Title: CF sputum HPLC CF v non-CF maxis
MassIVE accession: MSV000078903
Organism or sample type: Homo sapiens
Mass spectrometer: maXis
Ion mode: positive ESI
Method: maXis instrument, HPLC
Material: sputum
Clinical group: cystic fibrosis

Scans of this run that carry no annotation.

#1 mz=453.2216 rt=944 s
136.0752 999
182.0803 921
217.1339 642
165.0548 639
120.0805 573
110.0718 546
173.1290 462
129.1006 417
393.1772 342
166.0566 261
201.1243 222
227.1098 201
116.0704 195
118.0863 186
147.0481 165
227.1725 162
225.0970 159
393.6741 147
169.1296 141
141.1028 132
183.0830 129
329.1441 129

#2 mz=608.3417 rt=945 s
234.1090 999
147.0771 401
173.1282 301
201.1223 251
235.1110 154
130.0485 149
313.1195 118
387.2053 117
159.0920 115
217.0827 104
315.1812 96
430.2294 82
136.0774 74
202.1271 72
129.1019 67
515.3013 66
442.2381 60
199.0718 59
236.1136 59
187.1091 55
333.1749 55
596.3427 54

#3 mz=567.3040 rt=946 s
283.1442 999
227.1747 714
120.0811 711
215.1384 614
199.1805 418
136.0759 410
228.1795 293
132.1015 219
244.0916 158
229.1163 149
244.1288 149
173.1272 147
354.1719 141
166.0849 138
311.1364 138
284.1472 136
216.1409 127
263.1349 119
110.0731 105
249.1555 105
254.1435 105
328.1400 105

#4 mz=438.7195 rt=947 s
120.0806 999
136.0752 844
182.0813 532
165.0543 469
119.0495 206
267.1112 180
395.1995 177
110.0721 174
217.1330 145
129.1023 120
113.0719 104
239.1162 102
103.0541 99
137.0777 96
203.1188 96
252.1470 94
166.0594 90
166.0883 85
183.0821 84
215.1390 82
102.0581 81
123.0437 81

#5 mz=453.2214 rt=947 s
120.0814 999
136.0755 995
182.0801 818
165.0555 462
393.1730 355
173.1282 340
227.1725 270
119.0497 259
129.1008 248
307.1477 233
102.0522 226
201.1256 218
110.0700 215
249.1572 204
352.7316 196
384.6594 196
225.0927 189
243.1399 166
424.2075 166
167.0820 159
228.1752 155
217.1318 152

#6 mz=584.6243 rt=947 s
291.1433 999
182.0799 529
292.1469 372
217.1317 204
279.1331 179
120.0796 144
426.2043 122
116.0690 115
136.0779 100
187.1030 95
231.0963 93
118.0841 86
410.2143 80
272.1290 71
245.1254 69
514.9165 66
181.0611 64
438.2274 62
101.0713 60
201.0854 60
256.0905 60
275.0946 60

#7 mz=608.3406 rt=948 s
234.1083 999
147.0764 497
201.1237 251
315.1809 202
173.1280 189
430.2304 167
235.1086 126
130.0498 116
217.0814 112
387.2006 108
159.0910 105
216.0968 76
515.3007 68
508.2650 61
291.1426 60
431.2338 56
199.0704 54
136.0760 45
227.1768 43
596.3397 39
388.1965 36
284.1541 36

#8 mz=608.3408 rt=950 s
234.1084 999
147.0762 543
430.2279 330
173.1288 274
159.0934 209
130.0482 180
235.1113 156
229.1561 144
201.1222 134
217.0890 126
215.1386 105
315.0967 105
189.0857 101
263.1506 99
150.0583 93
315.1742 93
101.0707 91
118.0846 89
216.1033 89
400.2104 89
145.0994 81
551.2490 81

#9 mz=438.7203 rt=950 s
120.0807 999
136.0763 730
165.0546 585
182.0812 500
110.0703 289
231.1154 197
187.1089 194
217.1337 169
123.0439 158
267.1075 157
215.1372 155
147.0443 128
203.1193 123
249.1579 117
102.0559 115
132.1016 115
121.0845 108
216.1440 106
229.1535 100
129.0990 92
101.0736 77
433.2105 71

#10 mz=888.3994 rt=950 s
365.1445 999
478.2298 766
411.1491 509
366.1501 328
641.2979 304
202.0817 257
479.2295 233
528.2011 194
461.1992 186
524.2305 186
756.3237 182
277.1559 174
248.0901 162
642.3024 162
450.2406 154
412.1549 150
367.1514 142
756.3051 142
555.2625 134
392.1841 130
688.2829 130
451.2195 126

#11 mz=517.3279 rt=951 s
291.1448 999
120.0810 196
292.1475 138
177.1009 66
129.1015 40
205.0945 35
293.1477 34
173.1280 30
121.0840 29
261.0952 23
288.0859 22
173.0569 22
183.1146 21
110.0698 21
123.0656 20
215.1413 20

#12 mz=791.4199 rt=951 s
435.1901 999
436.1949 265
357.2115 188
286.1754 170
506.2307 135
437.1928 112
251.1085 86
417.1759 85
173.0939 66
287.1788 66
329.2167 60
507.2299 56
642.3433 55
399.1745 54
625.3340 48
286.1404 47
233.0968 46
541.2961 46
624.3422 46
145.0989 45
358.2171 45
185.0906 44

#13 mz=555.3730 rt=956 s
218.1489 999
136.0765 599
496.3517 587
249.1568 539
165.0571 418
129.1013 394
331.2292 394
120.0777 387
272.1244 375
182.0824 369
166.0885 363
229.1573 357
147.1117 351
130.0864 345
215.1398 345
217.0811 297
295.1673 273
229.1206 260
263.1240 248
267.1197 248
371.1900 248
301.1598 236

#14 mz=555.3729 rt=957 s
218.1477 999
129.1015 647
147.1104 626
331.2307 612
166.0856 528
371.1869 507
201.1266 500
259.0983 500
281.1498 486
130.0855 471
496.3551 436
272.1243 408
159.0930 359
182.0799 359
215.1401 359
354.1644 338
136.0769 331
263.1382 317
284.1213 303
161.0907 267
229.1537 267
243.1305 267

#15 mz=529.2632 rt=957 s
263.1394 999
264.1417 246
120.0802 176
410.2079 127
110.0711 122
129.1012 100
476.2341 90
217.1346 65
384.1859 64
302.1326 56
325.1591 56
215.1363 52
520.7421 51
389.6707 48
136.0771 47
183.1508 47
507.7496 47
229.1196 46
229.1535 46
325.6522 45
173.1307 44
333.1974 44

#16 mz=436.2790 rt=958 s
136.0752 999
120.0805 792
165.0555 695
182.0805 570
215.1026 562
388.2581 519
187.1074 383
129.1024 348
169.0973 296
270.1790 294
242.1549 240
257.1600 238
275.1686 230
110.0717 207
171.1133 194
201.1212 192
258.1437 176
119.0484 174
183.0825 174
286.1391 164
147.1104 156
385.2039 153

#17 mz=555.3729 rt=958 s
218.1485 999
147.1132 909
129.1012 887
130.0848 797
263.1401 741
496.3587 685
166.0876 618
201.1228 550
324.1447 516
331.2310 494
165.0552 460
292.1445 449
229.1182 438
199.1821 415
213.1582 415
231.0946 415
267.1331 415
203.1099 404
230.1148 404
219.1519 393
243.1334 393
132.1019 382

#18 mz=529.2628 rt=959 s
263.1385 999
264.1430 225
398.1807 142
410.2146 114
384.1825 82
217.1328 71
384.6823 70
252.1474 59
120.0807 56
302.1362 55
325.1491 55
398.6780 55
508.2456 53
389.6685 50
201.1236 49
116.0696 47
476.2328 47
230.1155 43
311.1507 43
438.1934 43
507.7484 43
375.6680 42

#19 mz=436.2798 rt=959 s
120.0805 999
182.0816 879
136.0755 761
165.0540 588
215.1039 538
187.1071 526
275.1702 455
110.0710 405
388.2527 263
169.0953 254
263.1365 247
267.1123 241
123.0446 220
119.0478 213
385.2121 192
242.1528 186
215.1388 182
226.1160 173
188.1082 170
258.1426 170
303.1675 167
103.0530 161

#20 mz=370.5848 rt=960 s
284.1229 999
355.2805 940
270.1925 691
218.1498 497
129.1027 442
242.1978 380
155.0816 374
147.1124 316
356.2823 284
300.1531 261
225.1689 233
256.1281 227
187.0717 193
285.1290 190
331.2344 190
157.1080 169
253.1645 153
269.2116 144
130.0864 137
132.1008 118
127.0853 115
183.1509 114

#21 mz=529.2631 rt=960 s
263.1387 999
264.1433 208
120.0806 191
229.1525 128
398.1826 95
446.7051 86
410.2117 85
245.1263 76
375.6693 76
476.2294 71
215.1380 60
425.1957 60
230.1161 56
384.6820 56
229.1020 55
384.1821 55
429.1884 55
268.1652 53
166.0858 51
507.7381 51
499.2426 48
110.0714 47

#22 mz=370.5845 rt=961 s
284.1239 999
355.2804 999
218.1493 536
129.1024 514
270.1921 508
300.1541 404
155.0815 398
147.1125 395
157.1095 313
225.1703 296
256.1279 262
187.0711 231
242.1981 229
356.2849 229
130.0870 226
331.2346 226
269.2076 217
243.1341 198
307.6815 183
120.0833 178
183.1486 178
136.0750 175

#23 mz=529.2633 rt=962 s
263.1389 999
264.1440 174
215.1385 124
243.1393 113
120.0827 110
398.1852 109
187.1376 90
132.1052 81
187.1089 81
225.0934 78
136.0750 77
129.1033 75
265.1511 73
384.1755 69
213.1642 67
260.1281 67
399.1159 64
118.0867 63
229.1579 63
328.1875 63
159.0921 61
173.1269 61

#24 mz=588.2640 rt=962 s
185.1642 999
213.1583 555
182.0806 407
166.0861 375
239.1021 258
136.0763 197
120.0816 181
277.1168 170
118.0845 146
186.1651 141
187.1097 130
344.1486 122
439.2222 120
300.1913 112
165.0513 104
231.1696 104
244.0960 104
328.1829 104
203.1010 101
223.1118 101
471.2363 101
585.3347 101

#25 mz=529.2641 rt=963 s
263.1388 999
215.1363 208
229.1541 163
120.0796 141
264.1395 129
136.0769 126
217.1301 111
132.1011 109
230.1145 109
397.2083 109
312.1933 106
155.0768 101
410.2042 101
104.0574 96
118.0845 96
263.1046 96
260.1223 94
173.0894 92
230.1586 89
207.1109 87
187.1446 84
396.2139 84

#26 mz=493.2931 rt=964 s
328.1992 999
263.1371 721
476.2508 637
363.1657 617
311.1716 614
306.1479 607
172.1086 436
285.1934 432
266.1498 429
166.0883 396
228.1343 382
229.1557 382
215.1158 329
477.2495 329
136.0754 305
171.1143 292
283.1746 288
267.1359 278
217.1212 241
380.1931 241
120.0795 235
157.1353 228

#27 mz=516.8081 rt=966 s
173.0916 999
286.1729 826
145.0970 815
203.1028 645
515.2577 361
129.1024 328
338.6898 270
120.0831 260
279.1300 245
287.1733 234
171.1149 231
185.1291 202
358.2121 173
229.1565 166
357.2149 162
146.0988 155
368.1916 155
318.1884 151
350.1697 151
159.0758 148
136.0741 144
300.1586 141

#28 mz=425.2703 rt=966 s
215.1387 999
129.1024 617
120.0811 561
136.0750 396
145.0972 284
173.1295 284
166.0861 245
141.1039 210
265.1231 196
156.0800 172
157.1350 168
147.1145 161
229.1535 158
266.1584 154
283.1387 151
159.0906 133
185.1667 126
201.1225 123
212.1002 123
393.1746 123
173.0923 119
186.1260 119

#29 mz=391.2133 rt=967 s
127.0865 999
175.0897 324
143.1178 286
132.1024 132
229.1542 117
189.1207 100
120.0817 94
155.0808 94
189.0691 74
203.0854 69
104.0537 66
136.0753 60
197.1270 52
130.0677 49
364.0940 49
129.1035 46
110.0684 44
141.1046 43
263.1322 43
157.0588 42
149.0216 41
166.0549 40

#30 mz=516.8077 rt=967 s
173.0916 999
286.1776 733
203.1027 689
515.2584 546
145.0975 398
350.1708 351
357.2171 274
129.1033 269
229.1481 181
120.0825 173
182.0805 167
338.6865 159
287.1764 148
401.1989 126
185.1292 123
233.1122 118
258.1814 118
157.1335 115
171.1128 112
241.1553 110
242.1539 110
417.1767 110

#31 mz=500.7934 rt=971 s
173.1285 999
215.1389 686
159.0916 435
201.1218 347
486.2593 188
387.1946 123
174.1305 109
129.1000 105
263.1372 97
216.1422 93
315.1787 87
243.1353 86
201.0852 80
298.1573 77
132.1037 76
468.2379 73
413.2372 71
240.0955 69
229.1230 67
369.2119 64
136.0761 63
128.1056 61

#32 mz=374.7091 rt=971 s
229.1552 999
129.1012 552
217.0821 498
120.0804 280
181.0616 242
357.2547 164
132.1015 145
157.0593 144
200.0537 136
215.1394 124
172.0612 114
133.0596 113
276.1740 107
197.1285 102
102.0552 100
199.0713 93
231.1156 93
139.0512 91
230.1579 91
130.1045 89
136.0739 87
218.0822 87

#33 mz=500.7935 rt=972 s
173.1282 999
215.1391 868
201.1240 408
159.0910 379
486.2504 225
243.1328 143
263.1395 137
392.2045 114
315.1822 113
320.1690 110
216.1390 107
298.1543 102
136.0745 100
131.0817 97
201.0840 90
334.1684 90
387.1973 88
240.0967 81
245.1298 74
302.1734 74
120.0823 69
199.1787 69

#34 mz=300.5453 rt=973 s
129.1023 999
143.1181 674
240.1333 409
246.1836 181
159.0918 161
241.1376 159
258.1440 159
242.1853 145
270.1844 139
120.0806 136
130.1063 131
229.1581 128
224.1682 120
110.0739 114
170.0579 111
171.1106 109
195.0834 103
198.0198 103
132.1014 95
147.1153 92
215.1398 92
197.1297 89

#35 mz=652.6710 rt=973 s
303.1287 999
386.1667 532
202.0832 495
285.1178 393
517.2077 381
275.1368 303
145.0595 291
404.1751 225
188.1022 221
279.1328 205
650.3865 188
368.1519 168
534.2585 164
629.3325 160
469.2773 156
136.0757 151
328.2440 147
650.3488 147
257.1277 143
117.0659 135
454.2270 135
359.1510 131

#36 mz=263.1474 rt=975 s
120.0806 999
103.0538 298
116.0694 278
121.0827 123
117.0743 88
104.0563 63
110.0760 55
171.0768 48
130.0525 44
165.1023 44
115.8741 42
107.0476 40
120.0347 40
184.0452 40
208.0029 40
231.0567 39
250.8939 39
171.9830 37
207.9455 37
239.8853 37
122.0843 35
147.0673 35

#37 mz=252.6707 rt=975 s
120.0808 999
129.1019 643
108.0455 244
197.1626 232
156.0110 180
211.0857 156
103.0538 140
155.0817 128
152.1413 124
170.0590 120
160.0880 116
101.1075 108
160.0603 104
172.0560 104
181.1328 104
196.1471 104
238.0987 104
129.0410 100
221.8841 100
167.1600 96
195.1469 96
196.1790 92

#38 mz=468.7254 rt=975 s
159.0923 999
129.1022 509
170.0598 439
190.0693 351
132.0804 332
260.1950 213
240.1340 182
130.0656 181
132.1014 172
166.0856 165
460.1959 156
285.0871 119
120.0814 118
400.1094 104
389.2395 96
376.1223 89
199.0717 87
136.0764 85
104.0514 84
258.1455 84
305.0978 76
261.0876 75

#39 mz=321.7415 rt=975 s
143.1177 999
147.1129 684
199.1803 520
246.1820 391
130.0873 312
227.1751 302
129.1019 285
185.1643 236
144.1199 157
228.1749 110
171.1145 109
200.1840 103
188.0703 92
213.1583 83
120.0803 81
186.1667 70
247.1825 63
170.0644 59
110.0694 56
145.1194 44
274.1172 44
144.1454 39

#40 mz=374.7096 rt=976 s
229.1537 999
129.1023 740
217.0838 516
181.0606 307
357.2502 243
201.1223 208
120.0812 206
132.1020 180
199.0714 174
186.1247 166
199.1804 146
102.0549 143
230.1590 134
130.1056 127
185.0561 118
172.0610 106
226.1508 104
299.2084 100
263.1360 90
215.1387 83
276.1693 81
254.1480 79

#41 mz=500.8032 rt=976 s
159.0756 999
131.0818 923
173.1290 795
243.1350 654
263.1385 430
215.1409 391
132.1031 318
136.0770 269
201.1217 263
129.1015 257
349.7368 219
120.0794 216
246.1074 207
312.6899 175
285.1194 169
182.0789 164
197.1311 161
229.1527 146
160.0793 137
233.1503 134
187.1128 131
320.1645 131

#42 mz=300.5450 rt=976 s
129.1011 999
143.1185 351
159.0916 313
120.0808 251
242.1839 202
246.1813 198
132.1031 143
258.1445 143
102.0522 136
240.1358 125
215.1403 122
183.1481 115
241.1371 111
149.0753 97
169.0985 97
218.1038 97
103.0580 94
221.0961 90
251.2026 90
120.0108 87
130.1024 87
158.1145 87

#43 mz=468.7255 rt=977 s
159.0924 999
129.1021 530
120.0803 475
170.0611 387
260.1957 346
166.0853 279
190.0681 255
130.0644 246
132.0797 242
132.1007 213
285.0865 169
389.2397 152
240.1346 130
305.0976 103
460.1941 103
167.0906 101
104.0526 97
145.0614 97
136.0756 95
192.0703 93
257.0881 93
199.0708 90

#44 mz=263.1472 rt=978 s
120.0815 999
103.0536 207
116.0698 189
121.0842 104
104.0563 72
116.0218 46
54.0226 43
218.1567 43
87.9613 41
117.0821 41
133.0809 41
206.9834 41
99.0431 39
160.1208 39
183.0863 39
226.0256 39
93.0697 37
94.0775 37
112.0855 37
156.9940 37
164.0413 37
131.0793 35

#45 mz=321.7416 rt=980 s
143.1182 999
147.1125 555
199.1809 551
246.1815 536
227.1752 433
130.0863 278
129.1019 272
185.1640 177
144.1204 112
247.1836 107
171.1117 87
200.1829 74
228.1750 62
213.1579 60
148.1152 55
186.1669 39
131.0883 35
214.1654 25
149.1165 23
284.2000 22
143.0447 21

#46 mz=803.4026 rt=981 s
668.2885 999
415.2542 927
472.2739 673
559.3096 587
686.3010 494
573.2135 401
416.2600 387
442.2295 383
556.2079 354
669.2911 269
292.1227 215
280.1641 208
785.3699 208
231.1722 197
687.3006 183
389.1259 175
417.2539 175
245.0752 168
424.2190 165
309.1918 158
337.1830 158
371.1239 158

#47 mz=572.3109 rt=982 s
229.1545 999
245.0764 223
230.1581 111
246.0786 64
217.0806 59
227.0660 52
240.0991 36
120.0803 34
129.1023 33
328.2233 29
199.0706 28
344.1444 28
155.0812 28
215.1371 27
197.1258 26
298.1406 25
183.1476 23

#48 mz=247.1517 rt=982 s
146.0603 999
118.0657 659
144.0812 362
143.0728 216
188.0710 197
170.0595 178
155.0593 110
117.0562 83
171.0601 73
115.0550 67
119.0659 58
127.0545 57
142.0672 48
145.0825 48
110.0220 41
174.9418 41
107.8575 39
145.9219 39
147.0612 39
196.0426 37
132.0850 35
237.9984 35

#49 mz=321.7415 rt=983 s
143.1174 999
199.1800 678
147.1132 614
130.0865 504
129.1028 340
227.1731 312
246.1808 247
185.1640 228
110.0722 190
200.1791 183
171.1128 167
120.0796 157
125.0701 132
170.0558 132
144.1192 125
247.1832 106
148.1159 103
183.1545 90
135.0120 87
177.1814 84
189.0987 84
228.1739 84

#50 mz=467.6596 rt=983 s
120.0813 999
166.0860 909
267.1325 416
159.1113 371
277.1189 342
129.1007 285
234.1296 277
258.0919 200
249.1216 196
187.1091 188
189.0895 184
185.0525 171
103.0539 167
262.1191 163
414.1220 163
173.0522 159
122.0865 155
203.0663 155
187.1478 151
347.1155 151
250.1260 143
465.2287 143

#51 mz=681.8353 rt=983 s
132.1019 999
189.1224 913
159.0773 264
290.1712 251
129.1055 203
133.1037 158
136.0749 151
189.0331 148
291.1761 144
215.1377 137
246.1494 137
143.1161 130
480.2304 130
187.1082 124
186.1238 120
160.0754 117
217.1153 113
229.1567 113
144.1224 103
548.9296 103
173.1390 100
414.2299 100

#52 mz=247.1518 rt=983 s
146.0600 999
118.0650 562
144.0819 333
170.0621 280
142.0650 207
147.0647 193
188.0706 190
117.0576 104
143.0718 95
161.0806 81
116.0532 73
120.0913 73
107.0517 70
115.0560 67
136.1069 67
144.0427 67
126.0414 64
129.1517 64
206.9833 62
91.0533 59
145.0845 59
189.0731 59

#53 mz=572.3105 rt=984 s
229.1552 999
245.0777 215
230.1569 137
227.0657 60
199.0713 49
344.1440 31
298.1394 31
217.0827 26
246.0813 24
155.0826 23

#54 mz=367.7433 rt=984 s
235.1189 999
157.1333 685
306.1562 301
209.1039 279
207.1237 271
158.1372 223
132.1043 175
166.0607 169
304.1755 169
322.1841 167
110.0697 155
236.1189 114
350.1809 91
181.1080 80
197.1305 80
173.1215 78
185.1282 74
243.1385 74
162.1000 70
121.0855 68
129.1066 66
229.1203 66

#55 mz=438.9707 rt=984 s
120.0808 999
136.0750 855
165.0534 831
182.0811 473
229.1524 460
217.1290 276
132.1019 273
129.1033 260
123.0450 233
110.0720 230
267.1088 200
201.1254 197
119.0488 187
195.0840 168
121.0828 164
137.0758 148
199.1802 148
437.2392 148
113.0701 145
226.1517 141
226.1131 138
229.1160 138

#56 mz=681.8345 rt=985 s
189.1233 999
290.1738 645
132.1029 541
143.1169 529
159.0791 287
229.1543 266
291.1725 208
144.1160 204
171.1144 204
215.1394 183
129.1018 166
120.0796 146
221.1294 142
191.1299 133
251.1457 129
133.1197 125
383.1684 108
520.2250 108
150.1208 104
160.0804 104
164.9617 104
265.1579 104

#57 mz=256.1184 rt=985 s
131.0729 999
139.0316 706
167.0491 597
103.0544 430
132.0811 369
166.0415 326
168.0509 271
169.0442 258
238.0979 200
141.0287 190
211.0849 177
130.0652 154
196.0606 119
108.0453 116
153.0121 116
184.0533 116
240.0954 106
197.0668 94
147.0689 91
185.1148 89
237.0637 89
205.0648 83

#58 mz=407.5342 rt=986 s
136.0755 999
120.0810 692
165.0548 539
182.0822 476
217.1333 267
110.0706 265
183.0840 216
260.1240 216
302.1407 202
166.0841 167
231.1174 162
316.1354 147
251.1029 131
379.1856 131
123.0421 125
119.0466 120
362.1566 118
116.0710 113
325.1469 113
137.0752 111
225.0954 111
357.1433 105

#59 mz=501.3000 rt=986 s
132.1020 999
245.1809 422
110.0718 365
215.1407 266
169.1343 254
197.1303 251
341.1849 247
212.1001 228
136.0766 220
310.2114 201
120.0809 198
227.1507 182
129.1054 175
243.1316 171
271.1728 171
201.1256 167
245.0862 160
262.1506 156
133.1103 152
259.1076 152
159.0917 148
334.1840 148

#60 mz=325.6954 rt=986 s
120.0805 999
226.1552 633
113.0714 386
166.0869 299
254.1499 252
121.0852 211
311.1721 173
243.1830 124
310.1880 121
114.0744 110
114.0546 108
283.1687 99
130.0982 87
110.0708 83
103.0564 78
201.1274 76
172.1094 74
198.0864 72
181.1344 70
115.0826 61
169.1090 54
116.0701 52
